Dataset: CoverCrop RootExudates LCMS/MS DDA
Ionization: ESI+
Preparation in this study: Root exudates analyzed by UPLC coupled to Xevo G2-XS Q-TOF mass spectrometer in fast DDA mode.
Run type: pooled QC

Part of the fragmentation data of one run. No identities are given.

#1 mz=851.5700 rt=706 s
m/z 237.1656;1 247.1925;1 307.2220;1 311.2946;2 331.1821;1 357.0652;1 375.2048;1 495.2398;1 591.5955;1 647.7602;2 661.2311;1 673.2806;1 695.2761;1 710.5670;1 769.0657;1 791.8751;1 793.5649;2 810.4695;1 812.1406;1 815.4912;1 833.5247;1 851.5674;100.

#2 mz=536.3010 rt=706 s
m/z 89.0633;47 97.1023;74 115.0756;47 192.1670;50 199.1050;63 201.0904;63 222.8864;47 255.0985;66 271.2757;50 282.1578;100 292.6837;53 309.1928;55 309.2904;97 343.2002;53 364.7855;53 369.0971;47 377.2612;50 405.1314;53 413.8080;100 425.1808;50 491.2798;50 518.3594;79.

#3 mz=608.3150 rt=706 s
m/z 115.0774;46 175.1203;24 193.1165;88 197.1223;29 214.0278;100 251.1660;35 255.2343;77 277.0340;75 281.2450;39 281.8478;51 284.2651;68 309.2755;39 328.3354;25 355.0753;37 371.0102;27 423.3912;28 440.2260;37 529.2640;25 556.3210;77 567.1963;28 580.3475;55 580.8344;47.

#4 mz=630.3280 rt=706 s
m/z 91.0541;3 222.1299;3 233.0851;6 241.2075;3 241.2159;3 279.1792;3 301.0764;3 337.8828;7 351.2426;4 402.3339;5 458.7638;4 484.1761;3 511.0645;3 526.2840;3 531.0848;3 538.0045;3 567.4073;4 593.3947;3 602.3612;6 603.3118;4 607.3743;3 630.3332;100.

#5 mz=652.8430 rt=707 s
m/z 73.0292;21 105.0730;23 145.1237;33 179.1227;100 186.1244;26 200.1114;23 250.1217;45 263.2398;60 287.1572;21 317.3696;23 327.2330;21 371.9964;21 407.9463;21 423.2536;57 432.2717;39 463.2531;29 496.3400;41 508.3062;26 536.3275;35 607.3820;41 609.3771;63 613.6096;26.

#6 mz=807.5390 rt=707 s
m/z 105.0331;1 160.0648;1 175.1308;1 194.1138;1 233.1000;1 289.1770;1 293.1680;1 305.1578;1 340.2184;1 371.1907;1 371.2311;1 428.9368;1 525.6207;1 607.2227;1 633.3285;1 691.7869;1 747.2604;1 761.2700;1 761.3801;1 763.1315;1 783.8919;1 807.5439;100.

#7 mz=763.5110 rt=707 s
m/z 101.0558;2 409.8481;1 427.0112;1 479.1233;1 481.1204;1 528.5080;2 539.0856;1 545.3814;1 546.8214;1 576.3922;1 615.1019;1 626.5934;1 645.4174;1 659.9308;1 666.4698;1 674.3583;1 726.5068;1 727.2033;1 745.9477;1 754.9260;1 758.7904;1 763.5192;100.

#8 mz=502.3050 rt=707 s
m/z 111.1227;71 139.0807;38 142.0881;86 173.9496;57 174.0309;48 184.0703;50 194.1630;45 239.1194;36 295.1641;36 295.2062;36 309.2787;48 321.2347;57 335.8080;38 373.2142;48 385.1830;41 404.2282;64 429.2256;34 463.4999;40 468.1393;47 469.2644;36 481.3000;36 494.3847;100.

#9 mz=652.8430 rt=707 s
m/z 117.0941;29 159.1354;27 201.1237;29 218.1490;44 237.1623;100 262.1172;38 269.1580;33 269.2495;58 279.2347;33 292.1186;29 393.8046;42 411.2497;33 429.2890;34 443.1761;30 454.2838;42 504.0571;52 539.8055;45 548.7910;33 573.8584;55 621.9007;37 625.3393;40 635.4159;52.

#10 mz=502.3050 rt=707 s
m/z 91.0524;64 111.1222;38 123.1158;38 129.0724;29 161.0217;29 205.0972;31 207.0659;31 213.0946;31 252.1576;27 273.1485;45 286.2364;62 295.1658;41 309.2819;52 341.0905;100 359.2277;52 361.2180;31 379.2333;78 379.7958;31 419.2033;30 463.2894;34 471.1418;41 481.3095;30.

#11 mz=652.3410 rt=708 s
m/z 73.0340;36 103.0744;56 121.0636;27 203.1157;35 209.0775;33 277.2000;47 283.2615;100 354.1717;37 373.1230;36 380.9910;38 409.2009;50 412.9794;67 421.9817;29 427.1957;32 464.0753;32 477.3045;27 536.9024;37 549.3423;29 568.4924;31 570.9916;29 595.5172;29 600.8312;27.

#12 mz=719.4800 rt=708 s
m/z 89.0570;57 146.0947;49 168.1147;78 193.0492;45 199.0882;69 244.1243;43 395.1895;45 437.1288;80 441.1425;39 441.3117;41 462.2050;49 476.9829;41 562.2230;75 568.3843;51 599.4988;88 630.2875;47 644.4464;61 646.4461;100 653.3789;45 702.9699;43 705.8158;57 711.3159;43.

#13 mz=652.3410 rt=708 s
m/z 101.1023;45 133.0953;50 185.0805;44 200.1152;47 203.0747;39 204.1381;39 279.1604;55 283.2552;60 291.1984;34 309.2804;40 326.2760;34 328.1995;34 331.1725;42 344.8387;34 376.1834;100 385.0951;47 526.3891;35 540.1052;69 558.3511;37 596.4557;56 606.0885;45 630.7352;39.

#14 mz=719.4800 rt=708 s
m/z 188.1040;18 240.1102;17 243.1386;19 311.3093;24 315.2273;12 323.2998;14 330.1037;12 401.2493;16 412.2949;14 427.2300;16 451.3986;12 453.1091;12 570.3239;15 635.3334;18 643.9176;100 648.9111;14 651.3048;12 664.4198;13 674.0906;15 704.8454;22 705.7029;14 705.8342;12.

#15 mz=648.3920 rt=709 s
m/z 105.0732;100 131.0915;48 209.1277;72 213.1071;55 241.0444;44 252.2737;53 256.1596;39 404.2948;41 415.1694;67 433.2628;45 434.1635;66 480.2353;42 508.0560;41 519.3253;38 530.6075;61 567.3724;62 572.4985;39 582.3593;42 589.3235;47 603.3277;44 620.8051;55 625.7881;39.

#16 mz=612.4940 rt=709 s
m/z 95.0854;4 123.1136;3 176.1480;3 211.1171;9 238.8531;6 271.1767;5 299.2637;9 300.2620;5 328.2578;3 369.0295;3 375.2749;4 377.2694;6 389.2372;4 460.2542;4 523.4718;100 524.4782;26 524.4980;11 571.4289;4 583.8933;3 591.8380;3 594.5093;13 595.5131;8.

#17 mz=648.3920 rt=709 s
m/z 101.0995;13 105.0686;100 131.0907;19 177.0192;15 209.1293;33 233.1691;12 259.1318;11 266.1581;13 279.1057;14 340.1563;15 350.3478;13 373.2160;19 390.4801;12 415.3438;13 421.1903;13 432.2692;11 562.8337;21 588.1746;18 603.7720;11 613.3716;14 616.7488;20 632.4230;21.

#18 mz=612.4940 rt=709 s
m/z 123.1237;8 151.1481;6 247.7244;7 299.2572;25 299.2733;5 300.2730;11 310.2842;7 327.2581;8 328.2558;9 370.2855;14 383.7205;6 483.3034;7 523.2537;7 523.4658;100 523.4852;69 523.5073;6 524.4640;36 524.4938;10 553.3428;8 554.3667;6 594.5066;20 594.5869;7.

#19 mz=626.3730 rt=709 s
m/z 101.0988;45 105.0685;53 105.0745;93 133.0851;60 166.0845;20 221.1491;32 268.3005;20 283.2595;100 283.2750;50 345.2518;20 422.1110;23 430.3658;45 457.3815;20 534.3827;29.

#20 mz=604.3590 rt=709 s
m/z 105.0683;100 199.0968;46 209.1344;44 321.1747;42 369.7565;44 565.2579;39 583.3396;45.

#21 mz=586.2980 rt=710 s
m/z 59.0536;49 117.0941;66 131.0708;54 134.0900;51 237.0944;54 265.2034;49 292.1669;49 305.2433;71 309.2714;100 318.1598;56 327.1600;51 333.0980;56 377.8922;56 435.1558;100 445.0161;66 445.9830;51 461.1243;63 464.2047;61 513.6191;54 542.0942;59 545.2491;61 566.0841;66.

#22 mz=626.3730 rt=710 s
m/z 103.0548;28 105.0717;100 127.1524;16 131.0906;20 172.1184;16 181.1031;13 209.1405;17 210.1190;30 227.1263;14 236.9972;16 265.1118;23 273.1962;45 283.2663;33 330.1953;13 365.7526;16 403.2390;13 415.8939;15 493.2166;20 533.7932;14 540.4041;13 549.5858;17.

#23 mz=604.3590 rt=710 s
m/z 105.0686;50 105.0749;62 309.2649;48 355.2545;51 499.4252;100.

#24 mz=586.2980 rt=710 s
m/z 111.1143;45 149.0319;45 167.1250;100 200.1083;80 200.1645;45 212.0574;75 219.1813;57 265.2520;50 309.1616;59 316.1944;82 367.1850;52 395.2320;55 455.1264;61 504.9642;57 514.7975;50 530.1633;48 541.3342;55 545.3345;52 550.3917;52 558.1453;50 559.2992;55 564.7926;59.

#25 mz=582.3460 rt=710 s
m/z 105.0713;100 209.1425;54 283.2627;81 370.9796;66 523.2880;60.

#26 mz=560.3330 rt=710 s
m/z 153.0623;60 309.2874;45 322.2523;100 519.3492;68 545.0964;43 549.7012;43.

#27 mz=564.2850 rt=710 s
m/z 64.9790;19 212.2034;15 219.0635;21 257.1324;17 309.2849;25 309.2997;30 310.2341;18 373.2148;16 413.7387;18 441.7911;33 441.8138;100 442.8167;41 447.3013;21 463.1769;17 477.3258;18 505.3429;23 523.2751;15.

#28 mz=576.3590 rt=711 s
m/z 95.0868;6 115.0800;7 133.0797;6 177.1095;8 227.1945;5 253.0774;5 290.9761;11 309.2811;100 310.2861;9 318.9299;11 383.1770;6 432.8920;6 435.2126;5 467.5563;6 518.3280;4 528.6514;4 531.2891;4 555.8504;7 557.9985;5 558.3080;5 560.8163;5 562.0093;5.

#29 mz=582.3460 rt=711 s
m/z 105.0739;43 554.3698;100.

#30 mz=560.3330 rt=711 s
m/z 373.2083;100 455.3139;73.

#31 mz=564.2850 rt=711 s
m/z 59.0507;8 95.0883;9 105.0701;8 115.0741;8 133.0904;12 167.8512;12 232.1115;9 249.1748;11 300.1399;10 309.2788;22 318.2507;9 339.2468;14 363.1290;16 370.2837;9 374.1937;9 375.2216;8 420.1102;9 441.8067;100 442.7985;25 472.3063;13 479.3067;11 483.2030;8.

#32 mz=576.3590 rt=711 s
m/z 69.0314;13 81.0736;19 87.0479;11 89.0582;12 131.0759;13 141.1020;19 177.1097;19 238.1610;17 304.9014;11 309.2790;100 309.2985;19 325.8473;10 387.2618;11 405.2847;10 417.7707;22 433.1527;11 447.1171;11 466.4158;10 519.0985;15 561.3234;12 567.9045;13 576.3588;49.

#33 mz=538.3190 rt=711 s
m/z 147.0712;83 309.2788;100.

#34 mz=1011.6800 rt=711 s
m/z 177.1154;2 209.1397;2 255.1674;3 357.2151;3 635.3370;1 650.3098;2 727.4123;1 738.4087;2 744.4487;1 768.4360;3 775.2896;1 787.4595;4 788.4937;1 794.0348;1 891.1202;4 905.5136;2 967.0011;2 995.6008;6 996.5900;1 996.7642;1 1006.7038;2 1011.6801;100.

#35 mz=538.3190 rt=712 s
m/z 262.1526;100.

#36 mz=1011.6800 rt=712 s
m/z 105.0729;3 133.0939;2 209.1334;1 221.1339;1 311.1746;2 355.2169;1 373.2247;2 683.4273;1 787.4387;1 787.5014;1 791.4472;1 821.4756;1 847.4932;1 854.5507;1 869.7219;1 931.5914;1 947.3417;1 972.3994;1 992.8639;4 995.5784;2 995.6152;1 1011.6824;100.

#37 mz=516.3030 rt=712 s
m/z 135.0790;100.

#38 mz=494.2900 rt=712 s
m/z 81.0652;36 170.0113;46 172.1087;41 187.0778;47 204.8209;42 212.1211;56 213.1125;42 231.0954;47 244.9845;39 273.1897;83 309.2819;64 380.1111;75 388.3251;47 398.1817;46 409.2337;100 410.2096;41 413.2193;70 423.2822;42 427.2196;39 449.2696;41 453.6747;41 484.9249;51.

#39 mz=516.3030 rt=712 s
m/z 515.3911;1 516.3232;100 516.4008;5 516.5292;1.

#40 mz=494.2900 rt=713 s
m/z 123.0456;28 123.9439;39 175.1538;51 196.1833;34 249.0131;31 267.1060;28 276.2383;30 290.9460;38 297.2051;27 309.2873;100 313.8354;38 342.2618;42 352.3934;58 353.1828;32 385.7291;27 395.2168;28 409.1937;42 413.2081;28 427.2452;42 459.3421;75 467.2560;27.

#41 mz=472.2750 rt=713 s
m/z 89.0645;100 124.1230;37 127.0377;51 133.0834;31 135.1102;34 138.9130;83 165.1590;47 206.1149;42 245.2133;49 261.1260;46 283.2271;36 287.1302;32 309.3003;41 326.9756;93 342.0071;66 375.1382;34 431.2423;49 436.2952;41 440.2303;47 454.2959;56 455.3052;41 457.9734;34.

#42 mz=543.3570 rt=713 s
m/z 99.0804;47 117.0876;86 198.8663;79 204.0104;48 309.1986;48 309.2761;53 355.1908;50 373.2006;54 389.2438;48 389.2556;87 399.2943;54 422.0416;66 444.0619;50 448.3190;68 469.1517;54 488.3399;65 495.3159;88 497.1627;47 503.3410;79 505.3327;100 505.3705;52 516.3260;77.

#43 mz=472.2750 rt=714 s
m/z 124.1268;56 125.0863;31 174.0227;75 177.0334;97 215.1289;41 220.1660;31 221.1187;34 241.0775;31 303.2131;46 309.2744;64 309.2922;31 310.2862;31 326.9700;31 327.9561;36 334.1331;36 366.0937;39 391.3239;100 415.0544;90 415.7978;41 431.2817;44 432.3695;42 454.3264;32.

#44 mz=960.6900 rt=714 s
m/z 133.0930;2 177.1161;9 231.1631;1 309.2839;37 310.2819;3 353.3085;3 397.3215;2 398.3377;2 441.3522;4 581.8035;1 618.4608;1 679.5084;2 680.6250;3 767.7222;2 833.5341;2 894.5606;2 897.1886;2 943.6530;13 943.7023;2 944.6643;4 945.6381;1 960.6855;100.

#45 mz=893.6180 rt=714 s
m/z 478.2599;1 673.6342;1 847.4889;1 864.4296;1 893.6151;100.

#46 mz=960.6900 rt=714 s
m/z 133.0839;6 133.0927;2 161.1169;2 265.1714;2 265.3007;2 273.2582;2 309.2771;29 309.2941;7 310.2740;2 335.3042;2 353.3094;3 354.2364;2 441.3341;2 441.3567;6 529.3162;3 671.2632;3 691.1013;2 824.5471;2 877.6063;3 943.6536;5 944.6655;14 960.6907;100.

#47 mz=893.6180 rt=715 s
m/z 792.8027;1 893.6113;100.

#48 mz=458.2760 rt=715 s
m/z 80.9457;79 107.0908;67 130.0727;48 156.0743;60 180.1019;65 206.0847;50 240.1403;45 282.7028;45 287.1609;67 309.2707;50 309.2812;48 332.1686;45 372.4327;65 412.2721;62 417.2294;43 437.2684;100 437.2802;52 437.7781;48 441.2931;43.

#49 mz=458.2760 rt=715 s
m/z 93.0721;20 96.9269;42 109.1005;20 123.1264;22 147.0806;22 179.1486;21 216.1767;23 239.1384;19 255.1815;21 263.0798;31 264.1496;21 265.1749;20 311.1348;21 349.1632;19 370.8254;28 398.2695;38 398.3906;76 417.2189;33 429.4780;42 437.2699;36 437.7751;21 437.7917;100.

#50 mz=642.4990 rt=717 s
m/z 89.0586;22 89.0685;39 117.0912;19 133.0855;100 133.0960;43 135.1069;15 177.1075;32 177.1188;32 221.1358;15 238.1554;18 255.2711;13 256.2323;12 299.2931;19 299.3066;20 309.2001;11 343.3257;27 354.9395;17 385.1815;13 388.9015;14 415.2574;30 625.4910;37 626.4891;11.

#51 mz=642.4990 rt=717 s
m/z 85.1025;7 87.0485;12 89.0581;34 133.0873;100 134.0875;14 177.1154;26 178.1136;8 299.2903;13 327.1938;7 343.3279;22 344.3250;6 371.2257;10 415.2554;14 433.7188;10 465.3466;7 480.7326;11 568.3010;10 581.4514;8 624.5278;7 625.1764;10 625.4841;46 626.4860;13.

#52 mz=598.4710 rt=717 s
m/z 71.0871;7 89.0565;13 89.0634;11 97.0977;6 127.1500;6 133.0864;100 161.1246;6 177.1070;10 177.1199;7 251.2011;9 252.0454;5 255.2696;6 283.1815;5 299.2964;6 304.2773;5 316.2028;5 343.3310;5 371.2371;8 432.7747;9 482.2490;18 581.4669;14 582.4644;7.

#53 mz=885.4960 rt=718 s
m/z 140.0705;2 192.1037;1 355.2519;2 377.1971;1 390.1297;2 542.3835;1 553.1385;3 610.9084;1 679.6064;2 681.3217;1 701.3521;2 715.3795;1 716.0394;2 787.3741;1 803.9360;1 839.8976;2 849.5479;2 869.9996;2 870.5226;1 876.4368;1 885.4934;100.

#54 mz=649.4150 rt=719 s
m/z 103.0777;28 147.1016;42 193.0807;36 211.0761;47 263.0634;31 291.0402;25 323.2075;30 349.1939;25 410.4148;28 453.2311;52 453.7718;33 481.2520;49 505.3557;25 537.1652;27 556.5179;43 576.3348;25 588.8684;25 630.7144;27 632.0662;30 632.4133;41 632.9112;100 638.2372;28.

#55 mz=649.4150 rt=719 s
m/z 133.0909;34 144.0978;34 145.1041;42 149.0139;34 204.0822;37 226.9633;53 277.0611;48 283.2600;91 304.1418;41 313.1627;42 381.1561;34 406.0137;70 424.2947;34 425.3433;50 465.3291;34 498.3087;39 501.3837;42 527.9232;37 545.4722;100 602.4594;48 606.3908;91 633.0195;52.

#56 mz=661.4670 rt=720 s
m/z 117.0980;100 137.1044;38 151.0579;25 165.0989;28 221.1437;20 228.1268;20 288.8315;20 313.2813;32 326.8306;20 333.1342;22 333.2936;33 353.1151;39 456.1919;20 487.3025;30 518.3508;38 562.2792;20 583.3104;24 603.0377;27 608.3832;29 620.3646;21 627.4085;24 628.4067;27.

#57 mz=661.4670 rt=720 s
m/z 159.1385;25 185.1279;27 191.1352;67 208.1160;42 219.2174;37 283.0160;32 337.2300;25 357.2083;30 364.0031;27 364.1512;25 541.4222;48 542.3925;35 577.3404;26 581.0606;44 595.2153;36 606.0046;31 622.8564;100 632.7205;37 642.9960;30 649.3549;30 653.8522;31 656.9686;27.

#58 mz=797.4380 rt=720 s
m/z 104.1087;2 233.1723;4 278.8119;4 332.0443;3 338.2130;3 353.8505;3 361.7820;3 367.1839;2 405.1868;3 508.8059;3 628.3915;3 628.9054;4 647.0538;3 661.4368;4 713.2220;3 735.4187;3 755.1794;3 761.5193;3 770.4912;3 778.1382;4 779.5500;3 797.4337;100.

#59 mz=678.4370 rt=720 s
m/z 87.0500;29 334.2297;27 363.3713;25 376.6947;25 388.7372;29 395.3642;30 447.2307;34 490.3108;47 517.2473;37 536.4601;43 547.6401;29 558.4226;52 593.6817;30 598.3770;33 616.4496;29 620.7809;27 622.2704;49 625.0520;34 632.0636;69 632.3890;100 633.4797;31 649.4396;64.

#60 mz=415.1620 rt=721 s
m/z 97.0974;2 108.0794;4 116.0539;100 117.0563;10 117.0614;3 128.1467;2 130.0636;2 133.0732;4 172.1155;77 173.1226;9 204.0870;2 242.8563;2 243.0717;2 244.1158;2 313.1054;2 339.1276;2 343.2006;3 360.2292;3 374.2630;3 390.1691;2 399.2171;3.
